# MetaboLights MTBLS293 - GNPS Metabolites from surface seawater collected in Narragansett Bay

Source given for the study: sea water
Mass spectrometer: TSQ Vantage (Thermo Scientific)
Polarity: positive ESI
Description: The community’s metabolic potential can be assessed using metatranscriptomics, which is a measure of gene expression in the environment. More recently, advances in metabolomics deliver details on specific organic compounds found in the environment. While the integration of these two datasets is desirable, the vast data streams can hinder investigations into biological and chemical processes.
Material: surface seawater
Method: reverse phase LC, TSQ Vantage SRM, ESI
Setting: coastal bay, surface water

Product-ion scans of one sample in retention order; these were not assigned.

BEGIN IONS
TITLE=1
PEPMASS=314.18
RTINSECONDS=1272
296.1389 100
136.0857 36
134.9352 35
278.1228 27
240.2142 23
268.1588 18
108.9753 17
258.1283 14
222.0416 12
250.2104 12
224.1767 11
182.1222 10
242.0720 10
200.0670 10
186.0759 9
109.9539 8
254.0630 8
241.1137 8
206.1801 7
196.0465 7
239.1216 7
185.0800 7
198.0718 7
260.1219 7
297.1065 6
217.9850 6
282.1745 6
214.1113 6
END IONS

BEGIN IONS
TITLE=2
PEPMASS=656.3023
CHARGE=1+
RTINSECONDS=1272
638.7477 100
498.3412 80
606.4056 68
352.0500 64
486.3027 58
521.0978 57
578.0455 51
428.4213 50
266.3346 49
512.4025 45
476.0497 41
472.4853 36
369.2393 35
637.4071 32
361.3683 32
598.8085 31
348.0783 30
513.0952 27
536.4478 26
612.4511 24
423.0284 23
614.4620 20
452.9620 20
613.3068 16
427.3821 14
497.3641 12
END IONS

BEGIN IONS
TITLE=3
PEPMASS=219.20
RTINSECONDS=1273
203.0542 100
201.0084 38
173.0892 11
157.0846 7
159.1212 7
191.0670 7
182.9909 6
148.8933 6
178.0028 6
163.1566 5
187.1363 5
136.8968 4
133.0324 3
130.9973 3
177.1438 3
135.0759 2
160.9055 2
216.8897 2
203.9469 2
END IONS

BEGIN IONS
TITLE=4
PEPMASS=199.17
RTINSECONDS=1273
181.1142 100
163.0834 45
120.9878 37
113.0104 13
156.9920 13
123.0278 10
135.0915 10
157.9261 9
177.9966 9
111.0612 8
143.1329 6
171.0550 6
107.0141 6
125.0268 5
154.9335 5
98.0001 4
97.0422 4
186.8886 4
83.1098 3
84.8782 2
129.0382 2
95.0090 2
137.0893 2
END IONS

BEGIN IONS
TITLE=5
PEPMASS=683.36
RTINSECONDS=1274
665.1603 100
353.2303 77
507.3526 30
647.2259 23
591.1031 12
411.8412 9
383.3416 8
371.0454 7
535.5267 7
377.3446 6
603.6685 5
503.5701 5
595.4476 4
587.4685 4
650.2309 4
333.0838 4
637.2201 4
391.2593 4
543.1975 3
461.2530 3
666.2852 3
487.2009 3
463.4226 3
522.2971 2
576.9421 2
418.9618 2
596.3329 2
END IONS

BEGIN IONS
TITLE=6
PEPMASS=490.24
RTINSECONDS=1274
371.3546 100
376.1432 88
480.7598 86
471.7180 61
359.1839 40
408.3413 38
444.1233 38
374.9003 29
142.9106 21
454.2666 20
325.2328 18
401.0683 16
455.3938 15
333.8643 12
431.1658 12
406.3589 12
454.8784 12
263.1183 12
472.3811 12
155.1306 12
291.3621 11
395.2795 11
223.2178 10
339.1231 7
237.2256 6
221.0366 6
END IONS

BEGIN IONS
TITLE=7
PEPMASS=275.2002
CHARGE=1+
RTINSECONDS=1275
173.1251 100
239.1627 93
257.2067 90
159.0504 34
229.1145 23
197.0416 22
215.1986 20
161.0356 20
147.0309 16
183.1447 16
133.0220 16
200.9931 15
171.0436 13
169.0234 12
213.1098 11
119.0016 11
145.0224 11
187.0720 10
157.0525 10
175.1898 10
219.1209 9
211.1272 8
130.9673 8
233.0902 7
104.9517 6
181.0578 5
189.0805 5
135.0420 4
END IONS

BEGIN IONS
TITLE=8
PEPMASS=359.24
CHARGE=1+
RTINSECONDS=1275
340.3284 100
341.2868 59
155.0193 12
314.3234 6
327.0843 6
185.0462 5
105.9584 4
313.2901 4
342.1654 3
209.2371 3
331.2664 3
278.1476 2
317.9261 2
305.1513 2
277.0632 2
284.9961 2
END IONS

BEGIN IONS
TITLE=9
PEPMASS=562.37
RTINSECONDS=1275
411.2440 100
526.7682 93
517.1189 85
503.3810 81
544.3486 80
515.9974 63
433.1646 45
553.3340 41
521.7435 38
317.0872 35
427.2656 35
273.9653 32
236.7384 31
546.5962 31
505.0541 29
527.3229 27
345.0704 27
217.8877 27
327.2840 26
219.0071 25
521.1531 25
220.7906 21
481.2883 21
552.8159 20
419.2383 19
211.0347 18
494.9611 18
421.9445 18
END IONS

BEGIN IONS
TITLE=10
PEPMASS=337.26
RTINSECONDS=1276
319.2375 100
320.2874 18
174.9472 9
301.1892 8
299.2583 7
103.0414 6
291.2109 4
307.1958 3
266.9844 2
END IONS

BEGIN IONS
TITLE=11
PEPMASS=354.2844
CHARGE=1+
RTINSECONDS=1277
174.8797 100
102.9509 64
175.9115 39
337.0389 36
103.9497 16
337.9193 13
299.1865 5
336.2850 5
319.1130 4
281.3008 3
295.1414 3
262.9877 2
END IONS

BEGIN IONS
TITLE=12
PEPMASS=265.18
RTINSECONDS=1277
247.0266 100
209.0904 57
191.0375 42
184.9434 34
134.9731 27
229.1741 24
137.0730 13
219.0818 9
163.0107 6
233.2158 6
201.0053 5
126.9230 5
183.0381 5
128.9995 4
205.0738 4
80.9653 4
223.0849 4
143.0808 3
108.9280 3
199.1059 3
168.9039 2
177.0407 2
189.1560 2
110.9243 2
180.9870 2
237.2720 2
187.0368 2
END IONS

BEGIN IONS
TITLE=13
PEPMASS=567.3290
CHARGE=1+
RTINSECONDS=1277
549.3346 100
550.4792 17
373.1152 16
497.1489 15
399.1209 15
375.2367 9
531.2343 6
469.2541 6
539.2452 5
303.0948 4
315.1569 3
355.1597 3
455.2088 3
554.5045 3
300.1404 2
495.2464 2
395.2344 2
END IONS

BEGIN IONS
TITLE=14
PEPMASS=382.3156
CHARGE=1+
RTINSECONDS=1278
174.8517 100
364.3525 46
363.7769 31
346.3627 29
365.0651 17
319.1876 17
329.1223 16
305.2201 13
337.0694 13
292.1869 11
301.1234 11
375.9990 10
328.2126 9
283.2082 9
300.2900 9
290.2110 9
284.1823 9
216.9189 8
183.0968 7
293.9861 6
341.9118 6
258.0818 6
242.1676 5
228.2534 4
352.3665 4
368.4392 3
354.3336 3
END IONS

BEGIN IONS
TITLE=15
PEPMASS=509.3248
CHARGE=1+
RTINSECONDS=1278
491.2656 100
473.2435 47
299.3669 16
317.1448 13
463.3181 12
361.3259 10
381.3700 8
437.2659 8
343.1008 6
369.2985 6
289.2759 6
481.1042 6
345.3785 6
403.4405 6
261.1381 6
445.4034 6
281.0596 5
363.3207 5
393.1267 5
429.3550 5
291.1491 5
215.1638 4
313.2517 4
202.8222 3
391.2637 3
170.1602 3
357.1077 3
329.2066 3
END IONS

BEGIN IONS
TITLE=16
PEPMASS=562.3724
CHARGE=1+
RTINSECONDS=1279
545.2615 100
471.0570 97
527.2158 89
491.3109 83
447.3177 67
300.3663 49
422.3354 48
517.0543 46
546.2393 44
553.3831 44
285.0939 43
289.0911 42
393.4061 37
320.0468 37
429.8062 36
324.1870 33
481.4248 29
465.9500 27
510.0948 26
232.2785 25
319.1769 23
532.9859 19
298.1693 19
394.4553 18
271.7824 16
504.9450 16
209.1100 15
528.4541 15
END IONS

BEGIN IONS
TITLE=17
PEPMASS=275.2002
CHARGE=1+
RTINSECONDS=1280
258.1663 100
174.1163 79
240.1828 74
173.0603 30
234.9218 22
234.1576 20
198.1558 17
159.0943 16
160.0248 15
148.0276 15
216.0949 12
162.0488 12
202.0964 12
188.1382 11
160.9829 11
145.1081 10
147.1420 9
184.1845 8
131.0685 8
134.0938 8
176.2068 8
172.0088 8
220.1787 8
214.0609 7
120.1019 7
146.1312 6
158.0659 6
132.9337 6
END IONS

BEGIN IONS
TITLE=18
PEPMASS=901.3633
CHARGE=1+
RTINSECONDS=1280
901.3607 100
711.2454 38
797.2122 34
625.1293 32
643.2946 31
539.1367 27
471.1091 24
815.3726 22
557.2006 22
366.9470 14
453.1106 13
729.1544 9
385.1039 5
281.1363 5
729.7690 4
822.9582 3
565.1631 2
333.3459 2
433.3315 2
422.3179 2
800.2830 2
755.1479 1
578.9990 1
679.3451 1
883.2420 1
806.7377 1
END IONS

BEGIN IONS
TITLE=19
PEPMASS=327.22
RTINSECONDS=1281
309.3134 100
239.1405 33
295.1078 19
291.2252 18
284.8729 14
233.0838 13
308.7827 12
162.8416 12
174.9931 11
311.2327 11
277.0779 9
259.2668 8
285.9416 8
281.1607 6
155.9970 6
273.2393 6
145.0462 6
230.9891 5
170.9626 5
251.0102 5
265.2131 5
227.0481 5
140.9014 5
318.3132 5
185.2386 4
269.8682 4
263.2563 4
233.9418 4
END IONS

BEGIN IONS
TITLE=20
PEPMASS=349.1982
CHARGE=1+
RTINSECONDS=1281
279.1432 100
261.1212 43
289.0992 13
307.1249 10
331.3252 8
275.2304 3
317.2249 3
303.1617 3
207.1238 3
257.2317 3
313.1354 3
225.1447 2
165.1308 2
END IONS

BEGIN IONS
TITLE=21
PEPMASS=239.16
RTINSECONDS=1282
197.1111 100
221.0498 23
167.0166 12
183.1044 3
END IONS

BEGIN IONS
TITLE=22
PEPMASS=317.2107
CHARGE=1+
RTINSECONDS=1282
299.1635 100
281.2648 25
253.2453 9
271.1118 8
229.0340 7
108.9097 7
144.9115 6
245.1931 6
257.0616 5
285.2415 5
136.9997 5
185.0649 5
203.2016 5
210.9824 5
171.0879 4
217.2115 4
183.0536 4
237.1944 4
209.1365 4
207.1029 4
119.1569 4
273.2146 4
186.9877 3
161.1220 3
289.0698 3
205.1070 3
239.1457 3
143.0056 3
END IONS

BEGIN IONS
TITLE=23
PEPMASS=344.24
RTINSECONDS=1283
326.1499 100
327.1325 24
308.1486 18
252.2287 10
243.9548 10
325.1755 9
272.2152 9
262.1794 8
256.2999 7
306.3326 6
235.8230 6
290.2460 5
187.1613 5
220.2421 5
321.3986 4
270.1456 4
286.1421 4
228.1287 4
293.1399 4
233.2699 4
190.8956 4
249.0907 4
167.1700 4
232.2663 4
267.3364 4
317.3265 4
217.7602 3
291.2846 3
END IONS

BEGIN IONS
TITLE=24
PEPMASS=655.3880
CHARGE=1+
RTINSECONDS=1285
627.1436 100
590.8767 72
581.2530 67
493.0504 58
518.3841 47
556.3420 45
389.0695 42
507.4938 39
499.8086 38
411.0947 34
433.1963 32
614.7533 27
505.0334 25
609.7496 24
412.3998 21
467.7043 21
545.1157 18
622.9547 16
543.2141 16
605.4691 15
641.3787 14
636.7798 13
566.6928 13
448.1926 10
587.7199 8
557.3800 8
379.2500 7
END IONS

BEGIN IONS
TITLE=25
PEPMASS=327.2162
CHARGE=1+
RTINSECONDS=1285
297.0879 100
221.0881 67
185.1569 66
263.0480 64
311.1548 64
128.9294 60
180.9848 39
261.1404 36
237.2664 29
147.0402 26
269.1085 24
279.1591 23
100.8712 22
161.0062 21
119.0525 16
104.9519 16
255.1435 15
137.0352 15
241.0412 15
213.0971 15
235.2114 15
251.0869 14
199.0903 13
183.1683 13
195.0169 13
301.2682 13
219.1825 13
227.1191 12
END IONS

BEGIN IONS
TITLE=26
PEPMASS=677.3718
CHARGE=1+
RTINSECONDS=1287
515.2482 100
365.1344 11
516.3038 7
END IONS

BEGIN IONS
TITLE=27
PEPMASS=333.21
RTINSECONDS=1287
315.1056 100
297.1943 44
263.1510 16
279.1605 8
251.1359 8
149.0379 8
192.9372 7
261.2981 6
333.2132 6
255.1479 6
231.1612 6
273.0944 5
245.2225 5
210.8367 5
217.2590 5
182.9094 4
213.1012 4
287.3481 4
203.1459 4
207.1536 4
187.2051 4
146.9835 3
291.0478 3
205.2034 3
215.2303 3
237.1748 3
327.3090 3
185.1040 3
END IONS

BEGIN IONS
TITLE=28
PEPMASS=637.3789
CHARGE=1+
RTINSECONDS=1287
313.1692 100
457.2487 56
439.2625 27
614.1541 8
385.8851 8
618.9772 8
590.8372 8
599.3562 7
475.1684 6
481.2444 6
331.0516 6
448.9827 6
371.2075 5
602.8972 5
353.3062 4
539.3940 4
501.3986 4
594.0352 4
435.0375 4
183.1698 3
349.2677 3
538.2242 3
383.4248 3
576.1726 3
598.8474 3
587.5641 3
313.7668 3
586.4594 3
END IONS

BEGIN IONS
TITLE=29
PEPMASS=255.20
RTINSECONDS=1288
237.0303 100
209.1221 36
87.9134 34
213.1508 11
211.1528 10
155.1278 8
197.0859 7
135.0326 5
125.0056 4
130.1465 4
199.0780 4
171.0853 3
205.2490 3
201.0383 2
109.1377 2
141.0765 2
END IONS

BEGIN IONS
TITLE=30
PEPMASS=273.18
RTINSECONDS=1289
255.1446 100
199.0588 38
213.0799 20
171.1007 19
215.1047 19
191.0723 13
227.9810 12
237.2052 12
202.9606 9
231.1897 9
133.0467 8
185.1652 7
159.1512 6
197.1066 6
157.0876 6
227.1285 6
211.0728 6
245.1545 6
228.9967 5
146.9691 4
165.0841 3
144.9789 3
135.0482 3
175.1120 3
128.9732 2
137.0673 2
169.0693 2
END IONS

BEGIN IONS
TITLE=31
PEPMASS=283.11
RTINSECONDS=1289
265.0672 100
211.1584 43
229.1270 31
246.9741 25
237.0247 21
201.0249 16
183.0271 14
219.0194 12
251.2546 8
239.1352 8
186.9624 8
159.0954 8
134.0934 7
223.0597 7
241.0719 6
227.1427 6
147.1051 5
193.1052 5
173.1206 5
169.0889 5
132.9567 5
129.1220 4
185.0123 4
210.0966 4
122.8927 3
118.9863 3
209.1398 3
156.9838 3
END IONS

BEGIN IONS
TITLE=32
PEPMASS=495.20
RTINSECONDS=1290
397.3947 100
477.1443 93
281.0164 61
453.2512 56
466.3201 55
485.9901 54
477.8560 53
486.5953 47
239.1502 31
353.2988 26
299.2460 24
311.1526 24
463.4655 24
323.1889 23
436.2591 19
306.8174 18
349.2706 16
415.4273 16
235.1446 14
293.1470 12
220.8593 9
476.5326 9
367.2057 9
413.8340 8
438.9602 7
441.0348 6
375.2722 5
437.4513 5
END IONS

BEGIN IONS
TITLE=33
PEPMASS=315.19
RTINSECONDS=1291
297.1560 100
243.2258 38
279.2534 34
241.1564 21
261.0679 16
207.0546 13
259.0166 11
201.0976 10
195.1347 10
213.1615 10
183.2068 10
251.2548 9
197.0626 8
187.0830 8
269.0610 7
254.9925 6
239.0191 6
134.9996 6
237.1031 6
298.0504 6
223.1058 6
219.1115 6
161.0961 6
225.1753 5
273.0402 5
181.0402 5
185.0637 5
273.9598 5
END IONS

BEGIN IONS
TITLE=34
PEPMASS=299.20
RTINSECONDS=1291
281.0612 100
263.1810 49
253.3145 18
199.1457 15
197.1465 11
221.2621 11
239.2402 11
171.1247 9
229.0465 9
237.1182 8
211.1941 7
281.9117 7
267.2496 6
225.2108 6
174.8844 6
185.0669 6
235.1272 6
169.1948 6
271.2798 6
243.1919 5
133.0014 5
201.1426 5
183.1700 5
215.1981 4
195.1061 4
189.1856 4
143.0892 4
164.9733 4
END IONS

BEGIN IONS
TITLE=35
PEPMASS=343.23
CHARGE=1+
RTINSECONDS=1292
325.1724 100
307.1169 20
255.0616 15
289.1650 12
211.1702 11
231.0858 10
213.0179 9
279.3443 8
229.1809 7
273.0480 6
227.1354 6
297.2669 5
195.0899 5
265.2050 5
237.1022 5
225.1900 5
247.1357 5
263.2947 4
238.9957 4
219.0560 4
199.1862 4
140.9514 4
209.0991 4
183.0839 4
243.2454 4
197.1667 3
283.3515 3
241.0918 3
END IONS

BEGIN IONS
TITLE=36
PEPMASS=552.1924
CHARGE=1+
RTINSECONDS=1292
367.1975 100
522.1317 73
178.0966 71
464.6985 59
377.2034 46
303.1669 43
436.4776 40
384.2173 38
490.9754 37
381.4650 35
323.9543 34
520.0883 34
492.9695 34
478.8900 34
534.0970 29
305.1375 28
532.8681 26
516.2208 22
425.1218 21
222.0975 21
515.3447 20
330.2292 19
429.3763 19
415.1664 18
499.0926 17
286.2007 16
507.5043 16
463.1242 14
END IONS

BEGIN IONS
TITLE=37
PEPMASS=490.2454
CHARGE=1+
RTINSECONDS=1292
473.1990 100
371.2591 36
411.1564 30
433.1347 25
344.1450 23
309.1121 20
253.0685 19
437.2269 18
263.1468 17
455.4702 17
385.1746 12
459.4774 12
409.4145 12
262.2550 10
415.3945 10
408.3914 9
398.2812 9
373.3391 8
435.0892 8
295.2831 7
419.0677 6
423.5073 6
446.1600 5
178.9601 5
255.2805 5
225.1916 5
259.2061 5
372.1131 5
END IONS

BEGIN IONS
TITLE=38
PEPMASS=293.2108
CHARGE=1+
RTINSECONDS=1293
275.1773 100
257.1389 20
128.9110 11
239.1944 8
111.1419 7
229.1622 7
220.2279 7
219.1262 7
182.9636 6
163.1976 5
236.9951 5
179.2011 5
165.1490 4
100.9774 4
187.0827 4
173.0299 3
233.0712 3
275.9812 3
251.0797 3
246.9366 2
END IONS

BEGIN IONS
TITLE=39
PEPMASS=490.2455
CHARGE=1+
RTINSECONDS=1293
294.0253 100
325.2077 82
343.3366 81
410.0266 72
392.0461 70
480.6524 53
478.1776 48
471.1831 43
374.9988 38
472.8997 37
481.3938 35
245.1473 30
474.8233 27
453.4088 23
359.0520 20
437.4293 19
373.2427 19
471.8430 18
178.1076 17
408.4128 16
289.0727 16
432.3409 14
362.2897 13
291.0066 13
377.3755 11
307.0136 11
374.0287 9
188.1600 9
END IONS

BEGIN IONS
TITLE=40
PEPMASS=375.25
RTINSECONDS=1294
357.2363 100
325.1471 98
343.1237 45
213.1080 22
329.1914 21
307.1396 19
356.7258 15
339.0478 14
283.2871 14
143.0248 13
203.2231 9
211.0473 9
296.8504 8
265.2712 8
237.0358 8
279.2997 7
245.0702 7
310.7119 6
358.3018 6
255.0487 6
144.9717 6
219.1324 5
241.0712 5
195.2395 5
223.0602 5
292.3230 5
173.0751 4
185.1422 4
END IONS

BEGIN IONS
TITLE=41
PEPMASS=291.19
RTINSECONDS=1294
273.1072 100
255.0935 30
237.1104 16
219.0156 14
201.2112 9
197.1544 9
231.1026 8
227.1906 5
189.0432 4
183.1812 4
217.1867 4
249.1692 3
207.2068 3
245.0410 3
233.0508 3
203.2138 3
199.1454 3
158.9252 3
181.0177 3
135.0732 2
149.0957 2
137.0349 2
250.0437 2
176.9868 2
185.0160 2
161.0495 2
208.9754 2
END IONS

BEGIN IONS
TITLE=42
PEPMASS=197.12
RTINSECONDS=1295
179.0549 100
135.0291 61
161.0089 15
107.0004 4
168.9879 3
132.9692 2
155.0390 2
END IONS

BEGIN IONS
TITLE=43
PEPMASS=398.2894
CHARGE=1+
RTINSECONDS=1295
313.1725 100
331.1481 62
281.2099 48
366.2267 30
263.1394 29
299.1931 28
363.0001 27
201.0461 16
381.1319 9
233.2491 9
187.1225 9
380.1573 9
130.9116 8
185.1727 8
159.0693 8
328.1661 8
145.0893 7
253.2102 7
227.1737 7
349.3239 6
211.1168 6
345.2738 6
352.2881 5
189.2095 4
174.0712 4
314.9610 4
357.2664 3
360.2527 3
END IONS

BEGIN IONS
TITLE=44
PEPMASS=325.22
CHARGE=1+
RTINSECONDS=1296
269.1487 100
307.2075 69
289.3283 42
265.1108 26
268.0940 21
211.2341 18
279.2197 16
251.1629 16
283.1769 14
197.1164 13
169.0515 13
155.0516 12
223.1881 11
237.1785 11
225.1366 11
263.1055 10
219.2057 9
233.0207 9
215.1436 9
159.0778 8
255.2241 8
297.2624 8
199.1933 7
144.9897 6
213.1444 6
131.0183 6
173.1810 6
217.1993 5
END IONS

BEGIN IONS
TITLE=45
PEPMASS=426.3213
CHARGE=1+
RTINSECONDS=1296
313.3105 100
263.2412 52
281.1244 49
299.3528 46
408.1742 39
331.3936 34
131.1470 25
187.2224 25
201.1668 25
145.0226 23
391.3231 18
327.2264 18
199.2257 17
171.1292 16
334.8549 16
253.1419 15
345.2896 12
390.8103 11
363.3311 11
407.1394 11
156.9400 10
197.2039 9
149.9522 9
135.0288 8
181.0520 8
287.2057 8
338.0739 8
225.1038 7
END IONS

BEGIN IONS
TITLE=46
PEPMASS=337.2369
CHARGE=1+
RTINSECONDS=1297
319.2727 100
320.2166 12
END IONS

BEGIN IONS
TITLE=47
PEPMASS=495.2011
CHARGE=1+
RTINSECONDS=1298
317.1483 100
469.2265 77
477.6790 74
398.2564 50
202.0132 40
346.6860 40
478.3244 33
451.1801 31
384.1587 28
437.3304 25
245.2406 21
459.4145 21
450.5359 19
232.2768 16
281.0364 14
479.0262 14
233.0336 14
433.7017 14
172.9443 11
396.2026 8
272.0833 5
449.8333 4
END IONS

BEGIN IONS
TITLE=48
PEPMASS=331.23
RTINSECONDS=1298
313.1694 100
299.1820 57
281.1335 32
187.1621 18
271.0135 12
295.2365 11
253.0712 10
263.0833 6
129.0714 6
259.1592 5
185.1363 5
257.1661 4
203.0393 4
303.2541 4
225.1972 4
239.2623 4
215.1716 4
247.0547 3
153.0999 3
197.0925 3
277.2604 3
213.0842 2
137.1319 2
267.1813 2
161.0875 2
287.0298 2
235.2141 2
106.9308 2
END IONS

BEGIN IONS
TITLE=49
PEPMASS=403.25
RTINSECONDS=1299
403.2469 100
367.3039 59
253.0693 32
357.1015 26
273.3127 23
373.2036 17
371.2142 16
385.2038 15
225.2390 11
303.1842 8
210.8138 7
379.4485 7
281.2662 6
342.9731 6
274.1367 6
380.1347 6
227.0781 6
187.1628 5
139.1710 5
283.1660 4
394.1344 4
298.0567 4
301.0311 4
293.2724 4
265.3200 3
312.9977 3
359.3760 2
311.1244 2
END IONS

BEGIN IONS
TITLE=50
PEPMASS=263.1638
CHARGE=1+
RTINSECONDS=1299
245.0907 100
227.1635 28
221.0892 15
235.0777 12
217.1612 11
206.9123 10
202.9490 10
163.1500 10
185.1066 8
188.9651 8
177.0605 8
208.9895 7
218.9522 6
149.0559 6
130.8816 6
183.1557 5
222.0022 5
195.2147 4
231.1691 4
116.9149 4
143.1040 3
165.0856 3
129.0056 3
169.0397 3
170.8796 3
107.0716 3
205.1335 3
159.0848 3
END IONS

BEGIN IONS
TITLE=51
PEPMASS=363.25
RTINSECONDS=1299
331.1025 100
345.1191 96
313.1773 89
217.1700 30
327.1636 28
281.2309 25
299.1714 22
354.0216 17
271.0197 16
253.1306 16
235.0984 11
275.2499 9
146.9900 8
309.3178 8
191.0922 7
169.0878 7
263.2900 6
317.0137 6
267.1906 6
185.1620 5
289.3080 5
293.3080 5
276.9178 5
133.0761 5
148.9453 5
325.2852 5
264.9283 4
348.0558 4
END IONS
